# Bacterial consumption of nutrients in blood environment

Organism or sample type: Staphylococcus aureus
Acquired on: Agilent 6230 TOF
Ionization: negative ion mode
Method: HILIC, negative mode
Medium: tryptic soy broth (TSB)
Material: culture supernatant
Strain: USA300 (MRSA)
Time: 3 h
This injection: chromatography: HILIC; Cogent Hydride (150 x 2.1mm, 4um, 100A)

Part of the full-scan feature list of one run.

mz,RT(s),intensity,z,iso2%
294.165,64,3.2e4,-,-
193.085,64,2.8e4,-,-
959.982,64,7.6e3,-,-
383.138,65,3.1e4,-,-
93.034,65,3.0e4,-,-
405.164,65,3.0e4,-,-
163.038,65,2.4e4,-,-
121.028,66,4.9e4,-,-
607.131,66,4.3e4,-,-
321.119,66,4.2e4,-,-
296.073,66,3.5e4,-,-
305.088,66,2.6e4,-,-
179.032,66,1.7e4,-,-
1056.933,66,8.9e3,-,-
188.033,67,5.0e4,-,-
151.038,67,4.9e4,-,-
306.096,67,4.9e4,-,-
186.075,67,4.5e4,-,-
204.061,67,3.7e4,-,-
171.063,67,2.4e4,-,-
415.160,67,2.3e4,-,-
190.048,67,2.1e4,-,-
308.078,67,1.9e4,-,-
389.138,67,1.6e4,-,-
439.117,67,1.4e4,-,-
398.041,67,1.1e4,-,-
157.045,68,4.9e4,-,-
220.028,68,4.5e4,-,-
252.050,68,3.8e4,-,-
428.197,68,3.5e4,-,-
464.163,68,3.5e4,-,-
339.089,68,2.7e4,-,-
365.204,68,1.9e4,-,-
404.139,68,1.7e4,-,-
276.075,68,1.5e4,-,-
435.162,68,1.5e4,-,-
537.149,68,1.5e4,-,-
546.208,68,1.3e4,-,-
460.172,68,1.0e4,-,-
456.179,69,3.7e4,-,-
